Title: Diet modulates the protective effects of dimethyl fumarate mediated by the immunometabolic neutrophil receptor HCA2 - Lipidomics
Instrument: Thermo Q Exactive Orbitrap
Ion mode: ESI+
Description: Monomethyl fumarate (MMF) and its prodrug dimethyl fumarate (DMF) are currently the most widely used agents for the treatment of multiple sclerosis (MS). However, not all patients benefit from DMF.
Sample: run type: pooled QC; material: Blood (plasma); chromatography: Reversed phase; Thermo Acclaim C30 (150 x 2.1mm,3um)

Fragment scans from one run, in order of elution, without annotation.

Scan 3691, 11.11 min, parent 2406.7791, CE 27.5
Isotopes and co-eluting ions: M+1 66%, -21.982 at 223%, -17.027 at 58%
ProductMz & abundance \\
184.0746 & 640 \\
198.0893 & 123 \\
206.5938 & 113 \\
234.7151 & 109 \\
603.5317 & 283 \\
625.5181 & 1000 \\
626.5260 & 422 \\
649.5176 & 240 \\
651.5302 & 160 \\
728.0269 & 144 \\
749.5090 & 462 \\
750.5173 & 332 \\
762.6006 & 145 \\
808.5874 & 679 \\
992.5416 & 168 \\
1018.7227 & 180 \\
1258.5983 & 159 \\
1549.8832 & 175 \\

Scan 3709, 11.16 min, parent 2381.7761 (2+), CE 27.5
ProductMz & abundance \\
603.5363 & 114 \\
604.5383 & 51 \\
625.5187 & 609 \\
626.5220 & 245 \\
627.5253 & 35 \\
749.5118 & 544 \\
750.5153 & 237 \\
751.5193 & 41 \\
786.6028 & 20 \\
800.6183 & 37 \\
808.5851 & 1000 \\
809.5886 & 462 \\
810.5925 & 90 \\
1594.1885 & 83 \\
1595.1836 & 90 \\
1596.1786 & 30 \\

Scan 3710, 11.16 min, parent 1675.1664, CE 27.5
ProductMz & abundance \\
124.9997 & 28 \\
184.0740 & 1000 \\
786.6064 & 39 \\

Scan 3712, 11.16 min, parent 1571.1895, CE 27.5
ProductMz & abundance \\
125.0002 & 37 \\
184.0740 & 1000 \\
786.6042 & 33 \\

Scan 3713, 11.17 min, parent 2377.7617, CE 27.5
ProductMz & abundance \\
184.0741 & 1000 \\
198.0893 & 184 \\
502.3300 & 288 \\
506.3624 & 207 \\
557.4572 & 74 \\
603.5356 & 112 \\
625.5247 & 180 \\
663.4418 & 120 \\
805.5829 & 200 \\
808.5895 & 139 \\
820.5280 & 85 \\
824.5601 & 161 \\
948.5283 & 111 \\
1183.3403 & 82 \\
1198.3851 & 126 \\
1198.8763 & 212 \\
1225.5000 & 89 \\
1411.5537 & 79 \\

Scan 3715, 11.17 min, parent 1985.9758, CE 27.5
ProductMz & abundance \\
184.0738 & 702 \\
198.0893 & 566 \\
502.3322 & 1000 \\
503.3381 & 287 \\
506.3592 & 696 \\
507.3672 & 240 \\
603.5393 & 400 \\
604.5413 & 167 \\
663.4416 & 206 \\
765.4783 & 179 \\
806.0895 & 378 \\
806.5821 & 192 \\
824.5555 & 204 \\
1104.7953 & 179 \\
1108.8284 & 189 \\
1198.8735 & 362 \\
1199.3849 & 298 \\
1199.8687 & 192 \\

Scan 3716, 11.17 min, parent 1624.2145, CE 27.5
ProductMz & abundance \\
118.2584 & 28 \\
121.2103 & 28 \\
124.9996 & 31 \\
139.1080 & 25 \\
169.3538 & 36 \\
178.3050 & 44 \\
184.0739 & 1000 \\
185.0773 & 71 \\
191.9862 & 35 \\
237.1645 & 41 \\
269.8619 & 52 \\
315.6562 & 42 \\
552.7300 & 53 \\
684.4321 & 54 \\
765.1445 & 49 \\
966.7480 & 60 \\

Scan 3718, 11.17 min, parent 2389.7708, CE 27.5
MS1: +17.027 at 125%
ProductMz & abundance \\
163.8186 & 105 \\
171.7242 & 122 \\
184.0741 & 1000 \\
198.0896 & 254 \\
208.1832 & 115 \\
220.7397 & 109 \\
233.1079 & 135 \\
249.0046 & 119 \\
328.3808 & 136 \\
603.5352 & 326 \\
625.5186 & 733 \\
626.5276 & 335 \\
749.5137 & 611 \\
750.5175 & 313 \\
808.5874 & 724 \\
809.5961 & 406 \\
852.1979 & 169 \\
881.1966 & 182 \\

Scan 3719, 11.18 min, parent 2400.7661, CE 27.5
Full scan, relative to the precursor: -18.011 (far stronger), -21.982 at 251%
ProductMz & abundance \\
184.0738 & 1000 \\
283.8910 & 247 \\
287.0214 & 252 \\
334.3592 & 287 \\
626.5286 & 374 \\
1270.5027 & 367 \\
1498.0909 & 411 \\
1532.7032 & 375 \\

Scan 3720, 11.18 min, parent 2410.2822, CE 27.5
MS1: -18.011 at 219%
ProductMz & abundance \\
182.8789 & 56 \\
184.0739 & 1000 \\
185.0784 & 67 \\
198.0898 & 76 \\
296.5811 & 68 \\
452.2688 & 87 \\
472.3925 & 88 \\
572.0197 & 86 \\
582.7616 & 71 \\
625.5221 & 153 \\
786.6121 & 108 \\

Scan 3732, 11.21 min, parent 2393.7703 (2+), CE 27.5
ProductMz & abundance \\
603.5357 & 114 \\
625.5195 & 528 \\
626.5223 & 194 \\
627.5272 & 45 \\
649.5182 & 119 \\
650.5280 & 43 \\
749.5120 & 532 \\
750.5134 & 166 \\
773.5108 & 73 \\
774.5163 & 45 \\
808.5854 & 1000 \\
809.5878 & 428 \\
810.5957 & 50 \\
832.5866 & 116 \\
833.5921 & 60 \\
834.5969 & 63 \\
1594.1763 & 64 \\
1595.1755 & 65 \\

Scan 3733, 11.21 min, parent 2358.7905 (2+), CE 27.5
ProductMz & abundance \\
786.6032 & 1000 \\
787.6047 & 230 \\
800.6195 & 58 \\
1572.2001 & 270 \\
1573.2019 & 143 \\
1574.1870 & 22 \\

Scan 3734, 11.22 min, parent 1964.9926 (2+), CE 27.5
ProductMz & abundance \\
786.6034 & 1000 \\
787.6068 & 342 \\
788.6124 & 41 \\
800.6179 & 50 \\
1572.2032 & 238 \\
1573.2009 & 175 \\
1574.2073 & 38 \\

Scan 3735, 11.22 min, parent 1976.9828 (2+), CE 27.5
ProductMz & abundance \\
502.3344 & 33 \\
603.5359 & 116 \\
604.5402 & 39 \\
625.5187 & 574 \\
626.5213 & 146 \\
749.5115 & 545 \\
750.5148 & 173 \\
786.6030 & 413 \\
787.6060 & 130 \\
800.6178 & 64 \\
801.6200 & 23 \\
808.5850 & 1000 \\
809.5884 & 325 \\
810.5906 & 41 \\
1572.2023 & 55 \\
1573.2004 & 50 \\
1594.1698 & 74 \\
1595.1644 & 58 \\

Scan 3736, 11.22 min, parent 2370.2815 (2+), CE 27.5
ProductMz & abundance \\
603.5378 & 104 \\
625.5186 & 484 \\
626.5231 & 155 \\
627.5235 & 25 \\
749.5124 & 498 \\
750.5160 & 170 \\
751.5166 & 32 \\
786.6028 & 396 \\
787.6057 & 138 \\
800.6180 & 67 \\
808.5848 & 1000 \\
809.5890 & 395 \\
810.5974 & 65 \\
1572.2063 & 70 \\
1573.1907 & 51 \\
1594.1832 & 151 \\
1595.1683 & 123 \\
1596.1956 & 52 \\

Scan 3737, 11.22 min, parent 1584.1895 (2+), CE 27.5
ProductMz & abundance \\
502.3323 & 140 \\
506.3613 & 81 \\
603.5376 & 213 \\
604.5408 & 81 \\
625.5189 & 805 \\
626.5225 & 339 \\
749.5123 & 736 \\
750.5150 & 276 \\
786.6040 & 464 \\
787.6044 & 198 \\
808.5847 & 1000 \\
809.5893 & 467 \\
810.5942 & 72 \\
1190.8870 & 75 \\
1572.1848 & 48 \\
1573.2078 & 58 \\
1584.1836 & 76 \\
1595.1879 & 51 \\

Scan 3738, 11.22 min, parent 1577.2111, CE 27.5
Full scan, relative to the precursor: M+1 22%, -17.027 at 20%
ProductMz & abundance \\
124.9999 & 32 \\
146.9820 & 24 \\
184.0739 & 1000 \\
185.0775 & 236 \\
186.0783 & 145 \\
625.5235 & 22 \\

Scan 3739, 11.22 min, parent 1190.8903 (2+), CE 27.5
ProductMz & abundance \\
184.0739 & 1000 \\
185.0764 & 31 \\
273.8870 & 21 \\
314.0539 & 22 \\
498.9595 & 29 \\
502.3329 & 32 \\
603.5359 & 60 \\
625.5182 & 275 \\
626.5254 & 76 \\
749.5132 & 185 \\
750.5164 & 61 \\
773.1727 & 33 \\
786.5999 & 115 \\
808.5861 & 249 \\
809.5918 & 85 \\
900.7611 & 33 \\

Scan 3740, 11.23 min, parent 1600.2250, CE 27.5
ProductMz & abundance \\
124.9999 & 29 \\
184.0739 & 1000 \\
185.0774 & 103 \\
186.0784 & 25 \\
198.0891 & 46 \\
502.3305 & 63 \\
503.3376 & 22 \\
506.3651 & 22 \\

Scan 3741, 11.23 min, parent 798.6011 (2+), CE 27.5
ProductMz & abundance \\
125.0002 & 26 \\
184.0740 & 1000 \\

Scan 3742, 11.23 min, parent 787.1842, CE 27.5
ProductMz & abundance \\
86.0967 & 41 \\
184.0741 & 1000 \\
185.0776 & 27 \\

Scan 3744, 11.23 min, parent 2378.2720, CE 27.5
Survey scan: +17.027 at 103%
ProductMz & abundance \\
184.0739 & 1000 \\
198.0893 & 190 \\
502.3320 & 401 \\
506.3633 & 215 \\
603.5378 & 220 \\
625.5133 & 342 \\
626.5267 & 84 \\
749.5151 & 209 \\
805.5649 & 152 \\
806.0756 & 116 \\
808.5881 & 276 \\
809.5926 & 100 \\
1056.2604 & 79 \\
1104.8009 & 109 \\
1198.3691 & 186 \\
1198.9147 & 105 \\
1199.3933 & 158 \\
2183.9180 & 87 \\

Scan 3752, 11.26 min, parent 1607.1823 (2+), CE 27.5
ProductMz & abundance \\
233.4111 & 79 \\
234.1436 & 84 \\
331.3824 & 96 \\
603.5353 & 271 \\
625.5215 & 931 \\
626.5252 & 482 \\
649.5222 & 378 \\
650.5270 & 145 \\
749.5192 & 688 \\
750.5138 & 223 \\
773.5123 & 308 \\
808.5855 & 1000 \\
809.5881 & 317 \\
832.5971 & 362 \\
833.5928 & 136 \\
1240.6096 & 137 \\
2048.8987 & 156 \\
2882.7573 & 153 \\

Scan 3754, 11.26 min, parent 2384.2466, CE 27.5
ProductMz & abundance \\
184.0740 & 633 \\
198.0899 & 151 \\
465.2393 & 50 \\
603.5358 & 231 \\
604.5400 & 181 \\
605.5446 & 58 \\
625.5185 & 1000 \\
626.5229 & 688 \\
627.5252 & 271 \\
628.5253 & 73 \\
749.5127 & 557 \\
750.5152 & 419 \\
751.5156 & 158 \\
752.5229 & 53 \\
808.5863 & 614 \\
809.5883 & 502 \\
810.5901 & 235 \\
811.6031 & 72 \\

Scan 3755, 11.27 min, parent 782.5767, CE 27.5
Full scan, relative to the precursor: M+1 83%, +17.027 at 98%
ProductMz & abundance \\
86.0967 & 54 \\
91.9506 & 61 \\
146.9824 & 84 \\
184.0740 & 1000 \\
599.4980 & 25 \\

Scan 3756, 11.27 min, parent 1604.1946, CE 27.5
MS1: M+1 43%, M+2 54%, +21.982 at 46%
ProductMz & abundance \\
111.1191 & 21 \\
125.4211 & 30 \\
146.9817 & 34 \\
155.4613 & 28 \\
184.0739 & 1000 \\
248.4469 & 30 \\
314.4918 & 36 \\
409.9117 & 39 \\
416.9985 & 40 \\
421.8451 & 42 \\
429.2425 & 40 \\
444.0852 & 39 \\
625.5206 & 87 \\
836.2820 & 45 \\
1160.3289 & 52 \\
1404.7753 & 49 \\
1491.7925 & 50 \\

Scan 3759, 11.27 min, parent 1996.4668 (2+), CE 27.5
ProductMz & abundance \\
343.7447 & 267 \\
427.2740 & 331 \\
451.2895 & 321 \\
561.6296 & 314 \\
625.5222 & 909 \\
626.5303 & 441 \\
696.4407 & 393 \\
749.5139 & 1000 \\
750.5244 & 415 \\
765.4873 & 593 \\
785.2029 & 404 \\
808.5877 & 832 \\
809.5928 & 485 \\
824.5643 & 507 \\
878.6137 & 343 \\
1521.6830 & 384 \\
3205.9766 & 516 \\
3476.2998 & 434 \\

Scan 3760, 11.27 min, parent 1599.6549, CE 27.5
ProductMz & abundance \\
125.0002 & 41 \\
184.0740 & 1000 \\
185.0775 & 95 \\
198.0894 & 27 \\
502.3309 & 36 \\

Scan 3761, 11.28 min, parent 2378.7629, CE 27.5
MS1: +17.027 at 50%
ProductMz & abundance \\
174.6198 & 52 \\
184.0740 & 1000 \\
198.0894 & 193 \\
201.6395 & 50 \\
302.3609 & 71 \\
325.2989 & 60 \\
502.3330 & 152 \\
506.3636 & 128 \\
603.5358 & 173 \\
625.5161 & 294 \\
626.5215 & 89 \\
740.1739 & 67 \\
749.5120 & 241 \\
750.5164 & 106 \\
806.0835 & 80 \\
808.5850 & 376 \\
809.5889 & 131 \\
2014.5566 & 86 \\

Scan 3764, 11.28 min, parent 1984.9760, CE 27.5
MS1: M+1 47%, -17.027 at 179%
ProductMz & abundance \\
184.0741 & 1000 \\
198.0895 & 255 \\
294.7486 & 95 \\
314.1036 & 96 \\
390.4821 & 111 \\
445.0899 & 122 \\
502.3290 & 517 \\
506.3631 & 294 \\
551.5804 & 104 \\
603.5369 & 286 \\
625.5189 & 142 \\
781.5900 & 107 \\
783.1143 & 127 \\
805.5714 & 181 \\
806.0801 & 291 \\
824.5578 & 173 \\
1108.8325 & 148 \\
1198.8840 & 227 \\

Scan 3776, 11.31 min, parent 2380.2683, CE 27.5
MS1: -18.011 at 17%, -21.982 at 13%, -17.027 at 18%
ProductMz & abundance \\
184.0742 & 180 \\
198.0900 & 120 \\
230.5631 & 21 \\
465.2440 & 37 \\
502.3277 & 27 \\
586.9869 & 26 \\
603.5382 & 227 \\
604.5408 & 31 \\
611.3271 & 24 \\
625.5184 & 1000 \\
626.5192 & 114 \\
749.5123 & 622 \\
750.5178 & 55 \\
800.6138 & 54 \\
808.5862 & 761 \\
809.5922 & 101 \\
1181.4182 & 34 \\
1460.1573 & 30 \\

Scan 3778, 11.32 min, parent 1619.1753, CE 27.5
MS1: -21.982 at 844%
ProductMz & abundance \\
146.9821 & 1000 \\
184.0736 & 274 \\
248.1974 & 92 \\
342.3767 & 96 \\
603.5391 & 171 \\
625.5175 & 813 \\
626.5236 & 331 \\
649.5178 & 694 \\
650.5258 & 517 \\
696.5327 & 125 \\
749.5120 & 293 \\
773.5171 & 166 \\
774.5272 & 158 \\
808.5852 & 379 \\
832.5841 & 203 \\
833.5955 & 193 \\
1113.8762 & 164 \\
1466.8314 & 167 \\

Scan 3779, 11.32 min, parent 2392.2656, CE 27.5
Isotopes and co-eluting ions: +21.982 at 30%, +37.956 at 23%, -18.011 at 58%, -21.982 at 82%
ProductMz & abundance \\
184.0740 & 695 \\
198.0892 & 135 \\
206.7176 & 67 \\
211.2603 & 81 \\
351.5212 & 85 \\
462.8567 & 97 \\
502.3371 & 95 \\
507.8848 & 93 \\
603.5403 & 179 \\
617.7852 & 97 \\
625.5181 & 1000 \\
626.5239 & 330 \\
649.5213 & 203 \\
749.5146 & 807 \\
750.5179 & 279 \\
773.5167 & 141 \\
808.5868 & 909 \\
809.5937 & 372 \\

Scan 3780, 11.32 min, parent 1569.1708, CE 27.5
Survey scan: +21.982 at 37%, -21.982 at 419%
ProductMz & abundance \\
116.2235 & 45 \\
119.5963 & 58 \\
146.9816 & 338 \\
178.4021 & 63 \\
184.0738 & 1000 \\
206.0419 & 76 \\
385.6106 & 98 \\
599.5028 & 153 \\
625.5209 & 195 \\
626.5251 & 113 \\
652.0399 & 91 \\
732.4867 & 105 \\
749.5106 & 155 \\
782.5705 & 175 \\
808.5870 & 235 \\
958.9319 & 96 \\

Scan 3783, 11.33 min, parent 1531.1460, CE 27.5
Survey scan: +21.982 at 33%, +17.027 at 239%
ProductMz & abundance \\
124.9998 & 56 \\
149.3798 & 49 \\
184.0740 & 1000 \\
185.0774 & 55 \\
234.8016 & 53 \\
356.6419 & 43 \\
642.4747 & 51 \\
1162.3822 & 56 \\

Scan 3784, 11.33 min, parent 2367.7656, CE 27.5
ProductMz & abundance \\
180.7586 & 84 \\
184.0737 & 1000 \\
198.0902 & 158 \\
385.8852 & 126 \\
453.9309 & 129 \\
613.4536 & 136 \\
625.5211 & 897 \\
626.5194 & 222 \\
749.5127 & 527 \\
750.5226 & 162 \\
808.5853 & 509 \\
809.5907 & 368 \\
936.9887 & 170 \\

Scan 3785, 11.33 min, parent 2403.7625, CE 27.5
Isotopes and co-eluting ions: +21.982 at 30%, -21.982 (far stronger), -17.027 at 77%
ProductMz & abundance \\
184.0736 & 725 \\
198.0895 & 163 \\
386.5582 & 141 \\
507.6380 & 332 \\
603.5394 & 334 \\
625.5191 & 1000 \\
626.5212 & 480 \\
749.5093 & 888 \\
750.5168 & 280 \\
807.5259 & 210 \\
808.5907 & 966 \\
809.5907 & 493 \\
825.5795 & 192 \\
1098.4277 & 196 \\
1117.3303 & 201 \\
2049.9839 & 223 \\

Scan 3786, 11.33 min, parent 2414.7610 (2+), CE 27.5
ProductMz & abundance \\
355.9697 & 73 \\
468.9131 & 78 \\
564.9778 & 78 \\
597.1523 & 96 \\
603.5399 & 195 \\
625.5190 & 720 \\
626.5225 & 208 \\
749.5130 & 667 \\
750.5202 & 217 \\
808.5851 & 1000 \\
809.5940 & 401 \\
810.5967 & 116 \\
823.9405 & 82 \\
887.1268 & 84 \\
1046.3091 & 91 \\
2206.2197 & 118 \\
2538.0759 & 114 \\
2645.9336 & 103 \\

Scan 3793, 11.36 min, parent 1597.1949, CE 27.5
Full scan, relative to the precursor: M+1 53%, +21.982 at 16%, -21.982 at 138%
ProductMz & abundance \\
125.0003 & 30 \\
146.9823 & 219 \\
184.0740 & 1000 \\
185.0771 & 59 \\
198.0895 & 39 \\
603.5367 & 57 \\
604.5397 & 47 \\
625.5187 & 210 \\
626.5223 & 172 \\
627.5244 & 82 \\
749.5118 & 104 \\
750.5153 & 90 \\
751.5151 & 59 \\
786.5993 & 22 \\
808.5838 & 85 \\
809.5883 & 80 \\
810.5933 & 73 \\
811.5981 & 30 \\

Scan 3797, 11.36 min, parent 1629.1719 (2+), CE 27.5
ProductMz & abundance \\
250.2872 & 24 \\
258.0361 & 26 \\
398.2085 & 27 \\
465.2401 & 51 \\
505.3622 & 29 \\
603.5419 & 132 \\
604.5459 & 91 \\
625.5192 & 719 \\
626.5201 & 331 \\
627.5228 & 46 \\
711.9824 & 42 \\
749.5128 & 615 \\
750.5110 & 225 \\
808.5842 & 1000 \\
809.5883 & 392 \\
810.5848 & 49 \\
1594.1530 & 82 \\

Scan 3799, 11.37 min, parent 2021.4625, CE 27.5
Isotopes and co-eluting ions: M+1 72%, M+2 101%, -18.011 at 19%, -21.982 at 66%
ProductMz & abundance \\
146.9821 & 424 \\
184.0740 & 247 \\
198.0892 & 102 \\
281.6659 & 56 \\
296.1225 & 52 \\
399.5130 & 62 \\
400.5061 & 53 \\
507.6048 & 108 \\
603.5373 & 194 \\
604.5423 & 101 \\
625.5186 & 1000 \\
626.5200 & 318 \\
666.0927 & 68 \\
749.5104 & 664 \\
750.5128 & 125 \\
751.5156 & 86 \\
808.5853 & 858 \\
809.5849 & 276 \\

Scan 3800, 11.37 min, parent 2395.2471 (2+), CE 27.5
ProductMz & abundance \\
345.9726 & 54 \\
346.2202 & 62 \\
399.7094 & 58 \\
603.5385 & 129 \\
625.5204 & 646 \\
626.5205 & 270 \\
749.5112 & 555 \\
750.5096 & 278 \\
773.5128 & 98 \\
808.5873 & 1000 \\
809.5892 & 531 \\
832.5830 & 157 \\
833.5848 & 110 \\
905.0353 & 64 \\
1738.2966 & 75 \\

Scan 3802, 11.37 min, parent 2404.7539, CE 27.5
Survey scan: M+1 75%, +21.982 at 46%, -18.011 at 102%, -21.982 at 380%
ProductMz & abundance \\
165.0603 & 89 \\
184.0737 & 395 \\
198.0898 & 143 \\
221.8375 & 120 \\
603.5354 & 253 \\
625.5203 & 1000 \\
626.5220 & 405 \\
684.4375 & 128 \\
749.5063 & 654 \\
750.5215 & 155 \\
808.5869 & 791 \\
809.5901 & 412 \\
1352.5331 & 180 \\
1447.6752 & 175 \\

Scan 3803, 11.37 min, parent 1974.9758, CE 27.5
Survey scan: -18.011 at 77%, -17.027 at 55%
ProductMz & abundance \\
146.9818 & 549 \\
184.0744 & 734 \\
184.0875 & 130 \\
253.5771 & 113 \\
417.7555 & 131 \\
603.5416 & 254 \\
614.8240 & 134 \\
625.5168 & 1000 \\
626.5215 & 241 \\
749.5112 & 661 \\
750.5099 & 346 \\
808.5769 & 628 \\
809.5911 & 322 \\
847.3335 & 149 \\
1026.1304 & 165 \\
1705.6488 & 179 \\
1941.3250 & 228 \\

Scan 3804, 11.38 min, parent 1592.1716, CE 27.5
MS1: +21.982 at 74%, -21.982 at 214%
ProductMz & abundance \\
122.0644 & 113 \\
146.9824 & 264 \\
161.7354 & 105 \\
184.0739 & 1000 \\
187.0574 & 124 \\
194.8549 & 130 \\
207.0681 & 126 \\
366.6540 & 163 \\
481.4910 & 159 \\
625.5234 & 330 \\
626.5189 & 204 \\
966.1071 & 227 \\
1062.8351 & 196 \\

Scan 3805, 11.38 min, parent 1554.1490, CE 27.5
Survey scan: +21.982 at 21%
ProductMz & abundance \\
125.0004 & 28 \\
184.0740 & 1000 \\
185.0775 & 57 \\
786.6047 & 31 \\
787.6058 & 23 \\

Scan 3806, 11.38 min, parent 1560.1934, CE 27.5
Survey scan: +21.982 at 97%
ProductMz & abundance \\
146.9823 & 28 \\
184.0740 & 1000 \\
185.0762 & 56 \\
283.2213 & 32 \\
283.7372 & 32 \\
326.1039 & 37 \\
416.3743 & 39 \\
512.6664 & 48 \\
536.3403 & 44 \\

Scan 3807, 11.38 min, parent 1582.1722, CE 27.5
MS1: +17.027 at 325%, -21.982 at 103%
ProductMz & abundance \\
146.9823 & 614 \\
184.0737 & 1000 \\
185.0778 & 83 \\
192.7075 & 60 \\
198.0902 & 63 \\
331.3407 & 68 \\
416.7673 & 67 \\
422.0381 & 67 \\
423.9953 & 73 \\
506.3554 & 88 \\
549.9096 & 84 \\
603.5330 & 124 \\
613.5191 & 136 \\
625.5185 & 580 \\
626.5242 & 136 \\
659.0385 & 94 \\
749.5134 & 315 \\
808.5894 & 293 \\

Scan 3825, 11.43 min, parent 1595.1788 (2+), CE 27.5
ProductMz & abundance \\
465.2381 & 43 \\
603.5365 & 204 \\
604.5393 & 110 \\
625.5186 & 1000 \\
626.5220 & 519 \\
749.5115 & 744 \\
750.5149 & 464 \\
808.5850 & 961 \\
809.5882 & 743 \\
810.5957 & 24 \\
1595.1667 & 51 \\

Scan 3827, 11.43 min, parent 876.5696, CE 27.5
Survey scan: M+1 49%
ProductMz & abundance \\
86.0967 & 356 \\
91.9480 & 34 \\
91.9545 & 49 \\
95.0857 & 24 \\
146.9823 & 1000 \\
465.2367 & 47 \\
603.5370 & 258 \\
625.5188 & 883 \\
749.5117 & 340 \\
808.5856 & 269 \\

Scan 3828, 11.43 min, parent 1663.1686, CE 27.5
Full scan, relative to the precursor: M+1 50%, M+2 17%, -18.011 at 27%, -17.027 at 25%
ProductMz & abundance \\
146.9822 & 602 \\
180.8710 & 46 \\
184.0737 & 63 \\
198.0894 & 58 \\
427.2329 & 51 \\
524.8751 & 56 \\
582.0760 & 61 \\
603.5341 & 288 \\
604.5412 & 114 \\
625.5194 & 1000 \\
626.5229 & 521 \\
749.5092 & 672 \\
750.5125 & 277 \\
808.5851 & 662 \\
809.5945 & 302 \\
1058.4003 & 86 \\
1529.7703 & 74 \\
1614.3569 & 85 \\

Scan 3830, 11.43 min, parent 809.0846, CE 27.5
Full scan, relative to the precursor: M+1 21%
ProductMz & abundance \\
67.0547 & 24 \\
81.0702 & 40 \\
86.0967 & 306 \\
91.9487 & 34 \\
91.9549 & 24 \\
95.0859 & 42 \\
97.1015 & 20 \\
123.1173 & 22 \\
146.9823 & 1000 \\
184.0740 & 87 \\
465.2394 & 26 \\
603.5378 & 172 \\
625.4194 & 22 \\
625.5189 & 432 \\
626.5212 & 62 \\
749.5131 & 87 \\

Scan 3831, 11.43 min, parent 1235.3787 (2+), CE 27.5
ProductMz & abundance \\
192.0692 & 22 \\
200.6350 & 22 \\
436.1361 & 29 \\
503.0504 & 31 \\
562.5671 & 30 \\
603.5374 & 234 \\
604.5437 & 42 \\
625.5183 & 888 \\
626.5253 & 252 \\
749.5120 & 658 \\
750.5182 & 216 \\
808.5861 & 1000 \\
809.5870 & 273 \\
1935.8414 & 47 \\

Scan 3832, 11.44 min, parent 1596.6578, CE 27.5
ProductMz & abundance \\
124.9999 & 32 \\
146.9822 & 400 \\
147.9854 & 26 \\
184.0739 & 1000 \\
198.0897 & 65 \\
603.5369 & 95 \\
604.5411 & 106 \\
605.5432 & 51 \\
625.5181 & 333 \\
626.5217 & 370 \\
627.5257 & 150 \\
749.5102 & 166 \\
750.5159 & 192 \\
751.5190 & 87 \\
786.6038 & 35 \\
808.5851 & 142 \\
809.5880 & 176 \\
810.5913 & 104 \\

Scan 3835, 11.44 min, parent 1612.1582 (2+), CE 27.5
ProductMz & abundance \\
239.5760 & 376 \\
506.7127 & 385 \\
625.5223 & 859 \\
682.6073 & 422 \\
749.5138 & 1000 \\
808.5795 & 732 \\
809.5759 & 478 \\
1470.8600 & 546 \\
2014.8876 & 522 \\

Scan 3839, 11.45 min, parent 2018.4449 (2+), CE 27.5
ProductMz & abundance \\
309.9532 & 129 \\
324.3095 & 123 \\
513.4761 & 135 \\
530.4340 & 162 \\
625.5209 & 714 \\
626.5228 & 275 \\
651.7811 & 153 \\
669.1349 & 169 \\
749.5111 & 649 \\
782.4209 & 184 \\
808.5827 & 1000 \\
809.5925 & 549 \\
1599.2227 & 244 \\
2563.4983 & 224 \\

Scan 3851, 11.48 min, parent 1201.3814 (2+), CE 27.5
ProductMz & abundance \\
198.0892 & 38 \\
465.2413 & 35 \\
603.5377 & 218 \\
604.5374 & 59 \\
625.5180 & 1000 \\
626.5206 & 254 \\
749.5121 & 643 \\
750.5173 & 196 \\
808.5848 & 803 \\
809.5881 & 258 \\
2294.4492 & 21 \\

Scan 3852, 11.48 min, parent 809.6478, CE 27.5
ProductMz & abundance \\
81.0704 & 32 \\
86.0967 & 332 \\
87.1004 & 34 \\
91.9537 & 30 \\
95.0859 & 40 \\
146.9823 & 1000 \\
147.9857 & 53 \\
184.0739 & 714 \\
466.2442 & 28 \\
604.5403 & 184 \\
625.5167 & 69 \\
626.5222 & 462 \\
750.5148 & 116 \\

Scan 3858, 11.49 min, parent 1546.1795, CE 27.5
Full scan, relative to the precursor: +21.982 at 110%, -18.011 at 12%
ProductMz & abundance \\
114.9680 & 22 \\
131.9419 & 27 \\
139.1891 & 27 \\
146.9817 & 44 \\
184.0738 & 1000 \\
256.9084 & 37 \\
419.5712 & 40 \\
505.1579 & 38 \\
634.5157 & 45 \\
643.1994 & 48 \\
704.2283 & 48 \\
808.5844 & 70 \\
1043.0120 & 49 \\
1127.4001 & 45 \\

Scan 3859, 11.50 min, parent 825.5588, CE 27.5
ProductMz & abundance \\
86.0966 & 73 \\
91.9491 & 24 \\
162.9563 & 68 \\
184.0739 & 1000 \\
185.0775 & 114 \\
